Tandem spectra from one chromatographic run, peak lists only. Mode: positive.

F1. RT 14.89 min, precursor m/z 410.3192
95.0850	122,
109.0999	96,
121.1011	74,
123.1158	34,
135.1167	39,
137.1305	47,
149.1314	60,
150.0649	55,
151.0741	405,
152.0784	73,
163.1441	91,
177.1652	56,
189.0924	57,
191.1044	266,
191.1757	79,
203.1766	81,
206.1306	89,
217.1945	49,
218.1273	31,
219.1342	34,
219.2073	41,
410.3174	999

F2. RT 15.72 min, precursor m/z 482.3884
125.0944	21,
165.0927	32,
203.1078	26,
423.3594	81,
424.3324	999,
425.3358	267,
426.3320	42

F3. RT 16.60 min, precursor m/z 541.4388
99.0811	168,
113.0609	157,
116.1092	249,
135.1375	175,
159.1152	222,
173.0890	196,
192.1807	161,
201.1201	157,
372.8464	161,
394.4265	144,
409.3422	218,
410.3787	168,
423.3544	310,
427.3759	168,
433.2959	999,
434.3009	240,
491.3234	194,
527.4163	144,
539.3692	201,
539.4111	214,
539.5366	257,
541.4462	290

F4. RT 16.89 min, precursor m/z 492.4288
171.0129	41,
223.1227	23,
239.1145	37,
457.3885	67,
458.3878	35,
460.3012	28,
461.3062	34,
474.4135	25,
475.2954	39,
475.3980	999,
476.4009	374,
477.4036	81,
478.4001	27,
489.3155	23,
490.3183	796,
490.4138	38,
492.4253	32

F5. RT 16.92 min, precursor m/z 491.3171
459.2990	42,
475.3978	204,
476.3995	82,
489.3145	999,
489.4141	39,
491.3130	683

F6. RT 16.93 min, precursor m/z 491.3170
459.3060	30,
475.3972	237,
476.3996	86,
489.3139	999,
489.4164	34,
491.3133	720

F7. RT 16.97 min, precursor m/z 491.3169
171.0143	35,
177.0542	83,
195.0660	88,
223.1173	49,
457.3831	66,
458.3867	43,
473.3571	41,
474.3560	26,
474.4173	22,
475.3981	999,
476.3997	317,
477.4045	47,
489.3144	601,
489.4117	89,
491.3128	359

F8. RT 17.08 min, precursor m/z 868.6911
261.2165	22,
278.2470	21,
688.6184	184,
689.6204	92,
706.6345	999,
707.6373	486,
708.6389	88,
868.6915	115

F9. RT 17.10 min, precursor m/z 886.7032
261.2213	21,
688.6226	227,
689.6237	84,
706.6328	999,
707.6346	466,
708.6398	89,
724.6465	25,
868.6827	120,
869.6887	67

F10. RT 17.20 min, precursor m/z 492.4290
133.0633	31,
147.1153	21,
171.0136	44,
175.1100	140,
177.0537	58,
195.0647	59,
223.1183	51,
457.3885	89,
458.3893	40,
473.3615	38,
474.4098	34,
475.3979	999,
476.3999	405,
477.3980	165,
490.3178	35

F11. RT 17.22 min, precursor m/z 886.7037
688.6208	131,
689.6214	96,
706.6320	999,
706.7367	30,
707.6363	449,
708.6409	65,
722.6322	26,
868.6836	123,
869.6833	65

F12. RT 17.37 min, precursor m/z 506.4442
471.4025	95,
472.4103	34,
475.4095	28,
489.4124	999,
490.4155	416,
491.4145	112,
492.4156	27

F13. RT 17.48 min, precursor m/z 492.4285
149.1298	21,
171.0127	47,
377.3150	27,
457.3926	69,
458.3919	30,
474.4189	35,
475.3979	999,
475.5006	23,
476.4000	338,
476.4512	33,
477.3975	118,
478.4033	29,
490.4167	33,
492.4233	32

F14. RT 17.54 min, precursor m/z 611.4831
107.0479	57,
145.0277	88,
177.0536	999,
177.1271	210,
177.1636	22,
178.0576	109,
227.2003	26,
409.3814	23,
423.3641	25,
433.3023	38,
434.3047	22

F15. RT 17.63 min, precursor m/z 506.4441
177.0538	118,
178.0562	21,
195.0643	70,
271.2766	22,
471.4042	77,
472.4048	35,
475.3998	49,
487.3770	33,
488.3833	25,
489.4147	999,
490.4159	409,
491.4147	109

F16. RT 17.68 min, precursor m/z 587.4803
119.0867	238,
121.1032	284,
133.1015	189,
135.1144	221,
137.1302	364,
149.1296	276,
159.1151	181,
161.1304	222,
175.1105	194,
175.1502	193,
177.1652	174,
191.1814	999,
205.1930	349,
217.1910	276,
219.2156	231,
407.3663	212,
409.3781	186,
410.3898	274,
425.3741	459,
426.3760	186,
443.3834	166,
569.4563	244

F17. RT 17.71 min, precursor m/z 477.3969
79.0580	46,
83.0483	127,
89.0686	45,
93.0692	212,
107.0496	139,
107.0841	175,
109.1016	45,
121.1003	325,
123.1196	59,
149.0945	999,
150.0991	94,
151.1108	61,
167.1063	88,
171.0128	52,
177.1252	287,
223.1166	42,
239.1135	54,
391.3065	61,
461.3372	40,
461.3825	40,
475.4004	321,
477.3956	375

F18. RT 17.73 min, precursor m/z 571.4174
81.0690	137,
95.0847	125,
105.0711	136,
109.1006	107,
123.1153	135,
145.0994	125,
147.1167	122,
149.1317	341,
159.1175	173,
161.1315	130,
163.1456	157,
171.1178	110,
173.1326	129,
175.1481	439,
191.1413	157,
351.1951	919,
352.1980	235,
395.3680	120,
405.3538	163,
423.3605	612,
424.3665	128,
571.4119	999

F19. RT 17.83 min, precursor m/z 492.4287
171.0134	31,
177.1278	22,
223.1167	28,
239.1123	24,
457.3867	94,
458.3887	33,
474.4116	36,
475.2998	20,
475.3995	999,
476.4004	412,
477.3981	136,
492.4276	20

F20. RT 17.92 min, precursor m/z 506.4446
175.1482	31,
237.1319	33,
393.3478	29,
395.3659	80,
471.4035	81,
472.4030	35,
475.4029	29,
489.4135	999,
490.4160	384,
491.4162	119,
492.4170	20

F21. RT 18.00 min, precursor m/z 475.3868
107.0495	22,
123.1115	39,
149.0952	38,
153.0022	34,
155.0172	37,
171.0117	53,
177.0539	750,
177.1321	54,
178.0552	123,
191.1742	34,
195.0647	999,
196.0674	82,
223.1189	48,
239.1115	33,
295.2946	26,
367.1761	36,
391.3104	55,
393.2822	22,
397.3821	46,
456.3915	34,
457.3787	45,
459.2833	55

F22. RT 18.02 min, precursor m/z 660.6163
109.1005	51,
121.0140	67,
123.1170	33,
137.0061	78,
153.0019	38,
155.0186	66,
171.0131	236,
177.0554	82,
187.1477	34,
191.1800	38,
227.1844	36,
229.1940	41,
269.2244	316,
297.2563	46,
391.3019	199,
392.3104	82,
407.3657	195,
525.4637	104,
625.5786	52,
643.5862	999,
644.5886	552,
645.5876	206

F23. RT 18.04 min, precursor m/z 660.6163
109.1024	41,
121.0118	57,
135.1163	54,
137.0078	73,
153.0004	82,
155.0194	39,
171.0130	251,
177.0532	118,
187.1485	36,
189.1614	36,
227.1977	33,
229.1940	73,
269.2249	388,
283.2435	33,
391.3046	244,
392.3058	42,
407.3643	179,
525.4633	97,
625.5831	43,
643.5845	999,
644.5865	593,
645.5900	127

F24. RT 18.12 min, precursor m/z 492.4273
171.0147	32,
177.0540	314,
178.0567	33,
195.0637	409,
196.0681	43,
223.1155	36,
457.3844	88,
458.3888	31,
474.4135	21,
475.3950	999,
476.3977	392,
477.3955	138

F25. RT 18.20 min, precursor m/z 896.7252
716.6511	153,
717.6575	61,
734.6646	999,
734.7606	32,
735.6678	465,
736.6710	93,
896.7170	145

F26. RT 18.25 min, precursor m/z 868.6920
280.2598	35,
329.1880	26,
688.6306	87,
689.6160	30,
690.6370	70,
706.6317	999,
707.6357	458,
708.6443	588,
709.6478	118,
868.6804	58

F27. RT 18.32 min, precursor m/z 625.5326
81.0691	101,
95.0856	130,
109.1014	225,
123.1142	102,
137.1315	204,
147.1165	91,
149.1305	182,
163.1485	138,
177.1244	87,
189.0937	81,
189.1600	216,
191.1778	148,
203.1767	104,
205.1953	113,
229.1919	125,
231.2094	178,
397.3756	149,
398.3821	209,
409.3806	999,
410.3805	253,
577.3939	82,
607.3998	87

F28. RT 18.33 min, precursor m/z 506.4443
237.1367	20,
471.4077	79,
472.4017	31,
475.3982	27,
489.4144	999,
490.4156	390,
491.4130	121

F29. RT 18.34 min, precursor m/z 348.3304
95.0132	93,
95.0914	66,
109.0984	126,
125.1285	120,
131.0862	79,
166.1650	58,
221.2252	79,
222.2312	61,
230.1389	66,
239.2349	814,
240.2373	137,
257.2071	69,
289.1289	55,
290.1666	155,
313.2729	999,
314.2766	143,
315.2860	66,
329.2533	55,
329.2853	116,
330.3091	60,
331.2901	215,
346.3167	63

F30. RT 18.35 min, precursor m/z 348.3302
77.9445	57,
78.0017	76,
83.0899	60,
85.1012	101,
105.0687	86,
109.1014	94,
123.1236	75,
131.0874	62,
182.0861	54,
201.0498	60,
214.9855	58,
230.1378	77,
239.2363	897,
239.2821	54,
240.2418	131,
283.2694	63,
313.2722	999,
314.2757	171,
329.2589	75,
329.2913	65,
330.2959	54,
331.2869	86

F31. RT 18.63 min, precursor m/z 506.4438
121.0994	32,
149.0936	58,
169.0335	26,
237.1345	27,
349.3469	22,
471.3625	21,
471.4061	78,
472.4081	38,
475.4078	24,
489.4151	999,
490.4152	456,
491.4138	117

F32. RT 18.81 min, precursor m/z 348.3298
95.0860	383,
100.0394	198,
124.0339	212,
141.1657	206,
162.1983	163,
179.0000	142,
195.0995	206,
229.1251	169,
230.1312	142,
239.2363	498,
257.2460	228,
281.2372	187,
290.1628	262,
313.2288	273,
313.2719	999,
315.2127	150,
329.2794	589,
330.2897	142,
331.2972	463,
331.3069	346,
332.0152	147,
332.1468	241

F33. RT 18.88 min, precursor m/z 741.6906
95.0838	239,
109.0995	311,
119.0831	277,
121.0991	252,
177.1578	254,
178.1712	222,
191.1792	573,
217.1941	234,
227.1998	284,
257.2159	212,
283.2463	244,
310.2779	199,
313.1794	374,
407.3640	999,
408.3816	528,
425.3820	207,
426.3734	199,
434.2963	212,
440.3590	334,
467.3730	426,
468.3653	279,
580.4119	197

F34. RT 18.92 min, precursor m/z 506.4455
88.0761	38,
107.0482	20,
149.0959	27,
177.1271	23,
295.2989	23,
323.3295	28,
471.4041	87,
472.4046	42,
475.3981	49,
489.4143	999,
490.4173	422,
491.4181	108

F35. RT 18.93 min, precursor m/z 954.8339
95.0847	35,
109.1020	35,
123.1161	26,
137.1310	47,
149.1318	26,
163.1482	30,
179.1785	21,
191.1786	183,
192.1824	26,
203.1798	32,
205.1936	50,
217.1945	31,
219.2096	191,
220.2137	26,
259.2407	38,
409.3820	999,
410.3862	342,
411.3887	38,
469.4034	390,
470.4064	128,
486.4299	164,
487.4322	54

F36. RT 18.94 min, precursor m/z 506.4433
107.0496	32,
149.0927	45,
177.1251	20,
237.1334	25,
295.2965	30,
323.3287	70,
324.3363	24,
471.4037	79,
475.4056	43,
489.4139	999,
490.4155	448,
491.4162	148

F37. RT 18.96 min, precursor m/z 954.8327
95.0851	30,
109.1004	28,
123.1163	25,
137.1319	42,
149.1321	26,
163.1478	28,
179.1792	25,
191.1791	166,
192.1821	26,
203.1788	26,
205.1950	51,
217.1938	25,
219.2105	174,
220.2136	25,
259.2417	42,
409.3828	999,
410.3858	319,
411.3896	41,
469.4033	375,
470.4065	133,
486.4301	177,
487.4325	57

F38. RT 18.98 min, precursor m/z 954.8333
78.0554	20,
95.0857	24,
109.1005	26,
137.1322	33,
163.1475	27,
191.1789	159,
192.1824	20,
203.1790	21,
205.1947	45,
217.1943	24,
219.2101	169,
220.2132	30,
259.2415	31,
409.3827	999,
410.3858	317,
411.3889	39,
469.4041	398,
470.4064	135,
486.4301	194,
487.4326	61

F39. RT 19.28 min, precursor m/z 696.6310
109.1009	48,
121.1002	48,
123.1163	55,
135.1161	67,
137.1320	50,
149.1315	65,
175.1465	96,
177.1628	70,
189.1631	73,
191.1415	66,
191.1786	220,
193.1579	63,
203.1781	53,
217.1943	170,
231.2097	141,
253.0704	161,
309.1325	48,
327.1423	90,
407.3667	116,
423.3615	999,
424.3632	339,
425.3745	87

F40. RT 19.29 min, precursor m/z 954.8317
95.0849	37,
109.1003	53,
123.1162	34,
135.1162	33,
137.1322	29,
149.1322	56,
163.1479	52,
189.1622	31,
191.1789	267,
192.1825	38,
203.1780	38,
205.1935	85,
217.1938	99,
219.2102	181,
220.2143	26,
409.3822	999,
410.3853	315,
411.3873	34,
469.4034	478,
470.4055	169,
486.4297	98,
487.4305	43

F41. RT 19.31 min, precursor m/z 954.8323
95.0856	45,
109.1004	62,
123.1165	41,
135.1164	40,
149.1316	102,
163.1474	65,
189.1631	59,
191.1790	385,
192.1817	52,
203.1796	58,
205.1952	118,
217.1944	177,
218.1988	28,
219.2104	244,
220.2123	39,
409.3825	999,
410.3853	322,
411.3892	39,
469.4039	657,
470.4065	233,
471.4102	27,
486.4293	65

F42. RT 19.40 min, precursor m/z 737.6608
97.0632	128,
109.1007	298,
133.0997	127,
135.1136	134,
149.1324	195,
163.1468	233,
173.1027	130,
175.1477	140,
189.1581	168,
191.1785	375,
193.1557	155,
217.1940	148,
219.2080	159,
285.2437	117,
407.3702	377,
409.3893	560,
410.3875	384,
423.3603	999,
424.3586	251,
425.3740	429,
718.6234	178,
737.6553	725

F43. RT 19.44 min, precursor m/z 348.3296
81.0712	102,
95.0888	246,
173.9353	98,
179.0081	111,
183.1705	115,
223.1140	103,
227.1957	169,
230.1396	534,
239.2364	307,
248.1441	190,
248.1673	98,
249.2520	98,
290.1576	96,
291.1578	182,
307.2192	107,
309.0913	100,
313.2184	107,
313.2709	999,
330.2845	171,
331.3173	201,
332.0806	107,
333.3062	103

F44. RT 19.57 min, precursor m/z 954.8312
109.1006	31,
149.1319	27,
177.1637	29,
191.1790	241,
192.1835	33,
203.1789	48,
205.1946	112,
217.1959	37,
219.2092	50,
409.3828	999,
410.3860	311,
411.3879	42,
469.4037	145,
470.4076	48,
486.4304	125,
487.4351	43

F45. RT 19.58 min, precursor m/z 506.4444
237.1334	25,
471.4046	75,
472.3932	25,
474.4160	27,
476.4074	22,
489.4150	999,
490.4153	458,
491.4136	118

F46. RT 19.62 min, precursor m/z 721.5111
107.0841	22,
121.1001	34,
123.1164	37,
135.1176	21,
137.1312	29,
149.1301	21,
177.1609	26,
189.1670	39,
191.1775	51,
193.1567	25,
203.1810	31,
205.1915	20,
217.1939	64,
231.2098	25,
347.9547	20,
407.3671	50,
409.3807	55,
423.3597	251,
424.3632	79,
425.3743	36,
663.4543	72,
721.5055	999

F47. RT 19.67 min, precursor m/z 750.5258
88.0756	999,
89.0785	59,
409.3809	48,
551.3330	21,
607.3941	52,
663.4552	329,
664.4591	124,
665.4664	26,
750.5242	387

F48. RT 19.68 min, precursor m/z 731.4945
70.0488	304,
88.0789	96,
90.0543	45,
102.0919	83,
127.0722	49,
177.1644	51,
203.1848	67,
209.0476	96,
421.3382	59,
461.3257	173,
462.3313	72,
607.3958	138,
608.3945	73,
663.4414	489,
664.4621	313,
697.6137	91,
715.6235	731,
715.7073	54,
716.6340	252,
717.6460	46,
729.6117	74,
731.4897	999

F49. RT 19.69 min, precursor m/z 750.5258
88.0758	999,
88.1122	25,
89.0781	68,
217.1915	21,
409.3777	54,
607.3885	70,
663.4547	373,
664.4547	134,
665.4627	27,
750.5193	511

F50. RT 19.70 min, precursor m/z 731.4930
88.0757	83,
109.0985	57,
205.2302	48,
209.0456	50,
217.1919	85,
356.9063	76,
409.3899	40,
423.3539	41,
426.3812	59,
461.3250	135,
607.3917	155,
663.4479	448,
664.4657	136,
697.6111	54,
698.6090	55,
715.6310	623,
716.6245	152,
716.6695	53,
717.6215	135,
728.6107	54,
729.6069	73,
731.4872	999

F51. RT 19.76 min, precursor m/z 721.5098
109.1003	78,
123.1154	73,
135.1195	62,
137.1312	72,
149.1316	44,
173.1283	51,
175.1485	57,
189.1685	45,
191.1416	48,
191.1774	197,
203.1782	91,
215.1776	46,
217.1947	127,
407.3704	131,
409.3804	176,
410.3829	62,
423.3620	770,
424.3700	122,
425.3748	94,
426.3942	48,
663.4500	130,
721.5064	999

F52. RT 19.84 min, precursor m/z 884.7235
280.2613	24,
704.6526	79,
705.6520	35,
722.6645	999,
723.6669	469,
724.6691	103,
884.7164	73

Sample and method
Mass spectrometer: Maxis II q-TOF
Preparation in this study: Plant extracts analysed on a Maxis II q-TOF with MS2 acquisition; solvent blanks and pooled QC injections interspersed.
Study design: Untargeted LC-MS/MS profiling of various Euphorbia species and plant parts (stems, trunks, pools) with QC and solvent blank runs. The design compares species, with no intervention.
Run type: pooled QC
Dataset: Various plant parts
MassIVE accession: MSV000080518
